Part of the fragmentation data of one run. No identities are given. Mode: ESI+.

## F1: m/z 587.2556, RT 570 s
peak_mz	norm. int. [%]
142.940	33.6
144.941	4.7
226.955	4.9
235.125	4.4
451.223	13.4
451.279	100.0
452.285	18.4
453.272	11.4
584.498	9.3
585.370	8.0
585.458	25.4
585.487	30.3

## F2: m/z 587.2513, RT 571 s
peak_mz	norm. int. [%]
142.939	16.1
160.954	4.5
164.923	4.2
216.925	7.6
226.958	4.3
252.873	4.1
451.201	8.6
451.279	100.0
452.279	25.6
453.287	4.7
520.274	5.8
569.493	5.1
584.484	4.9
585.385	5.6
585.494	29.6

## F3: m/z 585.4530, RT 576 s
peak_mz	norm. int. [%]
107.967	3.9
142.939	11.1
153.060	2.8
184.875	3.9
205.157	3.0
216.915	3.9
223.067	2.6
226.952	8.9
244.983	3.2
283.260	3.4
333.177	3.4
358.268	2.7
361.244	2.7
385.283	2.6
451.189	2.8
451.280	33.2
452.277	3.4
511.374	3.2
512.365	2.9
517.439	2.7
529.349	6.7
529.389	5.6
530.363	4.7
583.431	5.4
583.474	7.9
583.505	8.2
585.451	100.0

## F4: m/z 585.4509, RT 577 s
peak_mz	norm. int. [%]
135.006	7.0
137.099	5.2
142.943	9.4
158.964	9.0
160.956	5.5
184.892	6.0
216.932	4.9
244.050	6.7
245.067	6.4
277.189	5.2
331.220	4.8
451.241	11.5
451.281	51.8
452.295	8.4
529.382	6.6
530.378	4.9
583.482	15.9
585.451	100.0

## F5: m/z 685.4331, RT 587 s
peak_mz	norm. int. [%]
685.433	100.0

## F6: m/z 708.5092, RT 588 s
peak_mz	norm. int. [%]
158.950	4.1
200.955	9.0
226.945	4.5
405.349	5.7
439.165	6.4
439.208	23.2
495.266	67.5
496.267	31.1
497.264	4.1
505.361	4.0
551.168	5.1
551.330	100.0
552.252	4.6
552.337	27.5
553.331	14.9
607.312	12.8
607.387	61.4
608.401	26.4
609.393	6.0
637.405	4.0
641.522	5.5
663.357	4.9
663.456	22.2
664.452	15.0
665.413	5.8
705.540	6.5
706.533	7.9

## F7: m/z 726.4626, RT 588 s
peak_mz	norm. int. [%]
685.433	100.0
686.437	43.7
687.442	11.0

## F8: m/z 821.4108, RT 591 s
peak_mz	norm. int. [%]
158.958	8.5
226.946	14.3
547.269	5.5
685.235	5.0
685.433	100.0
686.446	46.4
687.381	8.4
687.442	14.9
688.450	4.2

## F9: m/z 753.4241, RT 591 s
peak_mz	norm. int. [%]
139.057	5.6
151.087	6.4
158.963	6.1
200.948	5.7
216.933	9.6
218.927	11.6
226.944	14.8
232.911	7.0
234.937	6.6
256.233	5.5
351.244	6.6
358.234	5.8
477.840	6.1
551.321	7.6
552.317	6.6
581.455	6.3
616.188	5.7
619.492	7.0
662.849	5.6
682.535	6.2
685.428	100.0
686.430	66.2
687.432	13.3
749.458	8.2
749.607	7.1
751.500	7.5
751.565	11.9

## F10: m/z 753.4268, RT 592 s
peak_mz	norm. int. [%]
158.957	10.1
159.974	5.7
164.099	5.2
216.924	15.6
218.913	10.1
226.958	22.2
361.274	5.5
412.857	5.3
428.280	5.5
548.231	5.3
561.229	5.6
683.507	14.1
683.552	24.8
684.489	7.2
684.540	11.6
685.103	5.3
685.283	6.2
685.433	100.0
685.555	10.1
686.339	12.9
686.454	42.2
687.440	15.9
750.566	6.7
751.515	8.0
751.564	6.3

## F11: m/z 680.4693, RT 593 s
peak_mz	norm. int. [%]
135.004	27.9
142.943	15.4
143.094	14.4
151.105	13.2
158.966	22.1
200.954	54.6
212.955	12.7
216.926	26.2
270.979	53.6
271.999	15.6
272.037	12.7
427.327	20.7
439.201	29.8
495.142	13.9
495.262	100.0
496.264	35.8
551.324	77.9
607.370	20.9
608.394	46.9
615.495	15.4
616.507	12.8
663.348	14.9
663.403	18.8
663.459	33.1
677.392	13.4
677.482	24.7
677.546	21.9
678.509	13.2
678.604	12.2

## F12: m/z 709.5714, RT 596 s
peak_mz	norm. int. [%]
134.019	4.2
158.960	8.5
200.950	14.3
226.955	7.5
336.746	4.9
362.928	6.5
427.306	12.1
428.315	8.1
443.309	4.8
495.259	27.9
496.208	4.6
496.249	5.3
551.095	4.4
551.319	24.9
552.333	14.0
607.388	20.5
607.456	5.7
608.393	16.3
639.547	5.2
642.542	4.8
663.458	13.9
664.452	4.5
707.549	8.2
707.581	10.5
709.569	100.0

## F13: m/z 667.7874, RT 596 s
peak_mz	norm. int. [%]
135.005	5.9
158.968	23.0
159.968	7.1
200.953	17.5
216.921	8.4
226.950	100.0
227.946	5.6
259.072	5.2
270.974	12.1
271.214	5.8
294.884	5.2
362.918	8.4
385.301	5.4
387.289	6.1
389.254	8.1
392.880	8.4
465.302	8.2
482.938	5.2
496.212	5.4
496.255	5.9
497.273	6.3
543.435	5.8
552.272	8.4
553.310	6.4
600.549	5.6
601.531	5.7
602.556	5.9
664.408	5.1
664.437	7.5
665.395	6.8
665.465	7.9
665.513	18.9

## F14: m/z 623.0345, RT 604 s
peak_mz	norm. int. [%]
95.090	8.5
158.966	21.1
159.960	8.8
200.960	9.8
211.098	8.4
213.017	8.2
216.923	36.2
218.912	9.0
226.954	48.3
254.128	9.1
294.910	11.0
354.919	8.6
362.936	8.6
395.963	8.5
420.888	8.8
449.394	8.6
455.988	20.7
477.994	19.7
478.955	10.0
540.003	66.1
540.993	9.2
553.410	9.7
553.470	21.7
554.457	9.6
555.386	8.7
557.946	8.7
557.983	12.4
558.019	15.7
619.400	11.7
619.428	13.4
619.501	18.0
619.598	9.7
620.491	23.7
620.545	13.7
621.490	30.1
623.030	100.0

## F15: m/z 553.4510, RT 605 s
peak_mz	norm. int. [%]
109.100	4.9
123.123	6.7
158.968	13.9
176.066	5.2
214.008	7.6
216.923	8.0
226.949	8.1
281.252	4.8
298.339	11.5
350.979	8.0
534.600	4.8
549.297	6.1
550.486	5.2
550.529	12.4
550.628	100.0
551.350	7.9
551.440	8.2
551.535	5.2
551.630	54.2
553.450	50.5

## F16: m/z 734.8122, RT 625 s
peak_mz	norm. int. [%]
127.080	5.5
135.004	5.0
158.953	11.4
158.968	12.3
200.949	12.5
225.118	6.3
226.953	100.0
227.952	8.1
243.954	5.4
326.957	6.8
327.229	6.5
362.927	11.3
598.493	8.4
603.450	5.1
667.528	6.8
668.491	5.0
732.531	5.5

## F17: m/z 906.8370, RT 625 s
peak_mz	norm. int. [%]
158.966	16.9
226.905	8.8
226.953	100.0
227.957	6.6
294.937	10.5
298.023	4.2
362.923	33.7
430.910	23.4
431.922	4.8
498.871	6.5
498.906	6.0
566.897	6.1
837.638	7.0

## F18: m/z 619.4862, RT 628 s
peak_mz	norm. int. [%]
176.018	12.0
181.090	12.2
207.978	11.5
241.169	13.7
241.954	13.7
245.946	19.0
248.982	19.3
267.941	14.4
331.949	11.8
363.262	11.6
393.903	12.7
393.968	36.5
415.976	18.3
455.983	21.6
475.987	24.8
477.981	47.9
519.999	13.0
539.835	18.0
539.941	13.9
540.004	77.6
558.027	40.4
602.006	14.0
616.514	47.9
617.414	14.0
617.494	39.9
617.544	48.6
619.486	100.0

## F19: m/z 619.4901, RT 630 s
peak_mz	norm. int. [%]
146.987	7.4
176.073	11.5
210.061	6.3
226.933	9.6
272.891	6.5
277.075	7.8
279.054	7.0
280.989	13.2
291.949	7.1
331.957	7.1
347.978	9.6
353.962	7.5
373.303	6.3
393.977	18.1
413.978	7.3
415.972	11.0
455.957	12.5
455.987	9.5
457.972	9.0
475.994	16.2
477.969	13.7
493.988	7.3
496.002	9.0
539.997	50.2
541.031	10.5
557.987	12.9
616.491	12.8
616.527	13.7
617.291	7.7
617.510	35.1
619.492	100.0

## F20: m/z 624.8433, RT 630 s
peak_mz	norm. int. [%]
158.967	13.4
216.923	7.6
226.949	15.0
393.960	4.8
413.970	5.9
415.965	4.2
455.989	4.5
475.967	4.3
475.998	5.6
477.988	9.8
539.957	4.9
540.006	23.4
540.999	5.3
558.004	5.8
622.029	100.0
623.026	23.9

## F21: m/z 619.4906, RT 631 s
peak_mz	norm. int. [%]
142.937	9.2
162.062	10.3
165.963	7.7
195.099	10.2
200.957	23.0
212.947	8.0
216.924	11.7
219.016	7.4
268.982	10.1
276.928	7.4
308.941	7.6
309.944	8.1
311.941	9.5
331.949	11.6
332.902	7.6
352.936	8.0
371.981	8.0
391.960	9.4
393.895	7.5
393.971	16.7
413.965	12.4
415.967	9.5
416.961	8.6
455.990	15.0
457.995	7.5
475.978	14.6
477.961	14.5
477.993	24.8
519.833	7.6
540.010	52.9
558.018	34.7
616.532	16.6
617.448	14.6
617.488	22.2
617.548	31.2
619.488	100.0

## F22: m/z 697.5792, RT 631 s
peak_mz	norm. int. [%]
158.967	7.5
177.061	3.6
185.892	3.5
200.949	6.6
226.951	18.2
243.944	3.4
337.232	3.6
358.957	5.7
415.262	3.6
415.328	41.6
560.456	3.8
561.298	3.4
695.484	3.4
695.536	7.6
695.579	14.7
697.576	100.0

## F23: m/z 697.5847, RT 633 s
peak_mz	norm. int. [%]
145.095	4.0
149.135	4.0
158.963	13.1
200.955	3.7
218.910	8.1
226.950	34.4
268.975	4.5
270.965	3.8
381.265	3.8
415.259	9.2
415.330	35.1
416.328	12.1
490.423	3.6
500.441	4.5
559.506	3.6
561.301	3.9
633.553	4.5
695.366	4.2
695.477	5.8
695.564	16.8
697.585	100.0

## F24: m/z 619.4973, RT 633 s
peak_mz	norm. int. [%]
107.966	11.1
151.077	11.7
158.969	12.0
226.951	18.4
246.917	14.9
250.907	11.2
275.939	10.4
281.001	12.3
289.939	19.8
294.229	10.8
298.949	10.6
327.972	12.9
331.954	28.3
333.947	17.5
349.940	17.1
354.935	10.4
393.967	23.7
411.976	10.9
413.978	18.9
415.958	18.6
427.341	11.8
455.979	31.6
476.001	14.1
477.965	44.8
539.939	24.9
540.005	100.0
540.991	11.8
555.415	12.7
557.991	26.7
558.024	36.5
561.245	10.6
616.514	14.9
616.565	20.4
617.477	16.9
617.542	52.5
619.489	73.4

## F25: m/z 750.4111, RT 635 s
peak_mz	norm. int. [%]
158.966	4.3
226.944	5.8
709.376	100.0
710.384	47.8
711.379	55.2
712.378	16.8

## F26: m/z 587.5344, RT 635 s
peak_mz	norm. int. [%]
158.962	7.3
162.044	5.4
177.011	7.3
178.901	6.2
213.001	5.5
216.915	6.9
226.950	12.7
401.388	6.0
451.281	8.8
584.436	5.6
584.479	7.0
584.514	5.5
585.450	8.5
585.488	10.7
585.551	5.8
587.530	100.0

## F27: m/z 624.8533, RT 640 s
peak_mz	norm. int. [%]
158.962	4.4
168.004	4.7
200.954	6.1
216.919	11.7
218.925	4.4
226.949	18.6
348.288	4.3
393.963	7.6
477.991	8.3
540.013	10.3
541.007	4.6
558.019	5.2
622.030	100.0
623.022	15.9

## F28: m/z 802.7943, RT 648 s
peak_mz	norm. int. [%]
120.968	5.9
158.930	6.0
158.967	34.7
177.055	6.3
200.950	6.1
226.906	10.7
226.949	100.0
243.924	5.7
248.147	5.7
294.934	11.3
319.042	6.3
324.889	5.6
336.921	7.6
352.869	6.7
352.904	6.0
360.999	5.8
362.925	24.0
430.895	10.6
665.547	6.3
733.590	6.6
743.667	5.5
800.541	8.0

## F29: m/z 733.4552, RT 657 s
peak_mz	norm. int. [%]
132.979	6.1
158.967	23.4
158.997	7.9
159.967	11.0
175.967	8.8
184.976	5.5
200.914	5.5
200.954	7.4
202.021	6.3
226.951	59.4
227.957	6.6
256.966	12.1
294.930	7.6
320.862	5.5
362.936	8.1
369.011	5.6
385.073	6.2
399.270	5.5
399.313	26.4
597.436	14.1
597.485	100.0
598.485	18.1
599.482	7.7
662.611	8.1
731.552	6.9
731.615	9.4

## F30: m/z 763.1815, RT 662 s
peak_mz	norm. int. [%]
158.968	10.5
167.056	6.9
181.083	6.8
216.919	16.1
225.047	5.6
226.870	5.7
226.948	24.2
241.088	5.5
270.966	5.6
299.055	12.8
300.026	6.7
300.067	8.2
301.061	13.4
302.053	8.2
310.014	5.5
319.059	5.6
346.974	8.7
352.934	6.9
373.218	5.7
416.012	6.8
421.988	5.5
505.090	6.7
630.573	6.0
692.610	16.5
760.629	5.8
761.541	9.1
763.181	100.0

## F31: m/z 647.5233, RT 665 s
peak_mz	norm. int. [%]
176.067	4.4
226.952	12.3
295.884	4.0
331.941	4.0
580.981	3.9
612.898	4.3
644.552	4.6
644.590	5.3
645.433	4.2
645.561	14.9
647.522	100.0

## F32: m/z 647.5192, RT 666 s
peak_mz	norm. int. [%]
134.999	1.8
145.103	1.3
158.964	2.7
175.029	2.8
226.950	3.4
234.203	1.3
258.987	1.3
281.152	1.3
343.211	1.3
382.048	1.3
645.469	1.3
645.530	2.4
645.570	2.6
647.518	100.0

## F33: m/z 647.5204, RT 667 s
peak_mz	norm. int. [%]
158.957	0.8
199.968	0.7
226.955	1.2
285.190	0.8
373.217	0.8
421.342	0.8
644.550	0.7
645.473	0.7
645.569	3.2
647.520	100.0

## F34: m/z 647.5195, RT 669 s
peak_mz	norm. int. [%]
158.949	0.6
158.969	0.8
175.031	1.0
175.053	0.6
177.064	0.5
271.983	0.6
373.147	0.9
577.298	0.5
644.533	0.6
644.571	1.0
645.528	0.8
645.564	1.5
647.519	100.0

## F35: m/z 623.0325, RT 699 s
peak_mz	norm. int. [%]
158.965	27.2
200.948	25.1
226.952	15.7
233.904	14.4
280.990	14.4
284.990	14.2
290.915	14.0
291.938	19.5
309.962	21.8
329.949	25.7
393.956	31.8
415.966	32.0
435.966	20.1
455.976	27.2
475.996	24.9
478.004	24.9
539.907	16.1
539.944	16.7
540.019	65.5
557.974	16.5
558.013	25.5
582.989	14.6
621.432	14.4
623.037	100.0

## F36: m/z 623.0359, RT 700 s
peak_mz	norm. int. [%]
124.000	19.0
148.039	12.0
158.969	31.6
168.004	14.4
212.916	23.3
215.959	12.9
216.919	29.5
226.948	19.9
264.264	21.5
265.965	13.6
269.986	12.4
287.175	12.2
311.309	21.7
332.962	14.7
340.345	19.8
393.944	17.1
393.986	18.5
413.972	35.9
415.945	14.9
415.973	27.1
436.322	14.4
455.981	43.3
477.996	33.2
540.010	98.6
541.026	25.3
542.008	13.6
558.021	43.6
620.372	12.8
621.453	12.0
623.035	100.0

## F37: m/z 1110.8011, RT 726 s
peak_mz	norm. int. [%]
158.966	9.4
176.065	9.8
200.925	4.9
200.953	6.8
226.951	100.0
228.956	6.2
243.938	6.9
270.980	7.7
294.832	6.2
294.936	29.2
321.259	5.3
329.239	7.5
362.923	39.4
363.931	5.2
379.906	5.5
404.916	5.0
422.938	5.0
430.911	90.4
431.917	8.9
440.835	4.9
472.911	5.0
484.927	5.2
498.901	43.4
499.897	14.6
500.866	6.5
522.960	5.0
566.895	21.5
591.207	5.0
634.875	16.9
683.785	5.0
702.821	9.8
702.871	12.7
747.821	5.5
770.822	6.8
800.859	4.9
838.833	5.0

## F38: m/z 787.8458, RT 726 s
peak_mz	norm. int. [%]
107.957	4.7
158.966	14.0
167.992	4.8
184.076	10.7
216.913	8.5
226.953	100.0
243.944	28.0
244.951	6.6
244.986	4.9
270.982	8.6
291.203	4.9
294.941	8.2
362.915	10.9
362.934	14.6
377.016	6.1
379.904	9.2
380.020	4.9
430.913	8.4
582.837	8.2
608.866	4.7
650.970	4.9
716.647	5.8
721.661	5.0
785.576	4.9

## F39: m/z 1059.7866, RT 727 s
peak_mz	norm. int. [%]
158.950	6.2
158.968	11.1
175.955	9.9
200.959	10.8
226.898	6.2
226.952	100.0
243.933	8.4
294.943	15.2
311.891	5.3
311.927	6.4
312.038	5.7
323.149	5.5
336.927	5.5
352.893	5.2
362.918	26.7
379.912	6.5
382.985	6.4
420.880	8.2
430.909	30.9
447.898	18.3
448.898	6.9
498.914	10.5
515.885	11.4
556.862	5.8
583.890	5.7
584.000	5.5
651.812	10.3
719.879	7.4
754.752	5.3
788.885	7.7

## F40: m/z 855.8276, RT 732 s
peak_mz	norm. int. [%]
95.094	5.2
158.969	22.6
174.944	4.1
200.953	10.0
226.951	100.0
227.962	9.9
228.951	4.2
243.934	15.6
268.937	6.4
270.975	7.6
294.843	4.2
294.933	10.9
310.935	14.2
311.937	6.1
333.999	4.3
336.930	4.3
362.920	20.2
378.869	5.4
378.902	12.2
379.907	8.0
379.939	6.9
404.909	6.4
420.845	6.2
430.875	6.8
446.888	5.8
447.828	5.8
447.901	20.0
472.911	4.3
514.871	8.0
583.862	4.8
584.891	4.9

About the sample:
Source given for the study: animalia
MS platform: maXis
Preparation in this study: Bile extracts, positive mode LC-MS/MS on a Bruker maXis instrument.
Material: bile
Method: positive mode LC-MS/MS, maXis
Data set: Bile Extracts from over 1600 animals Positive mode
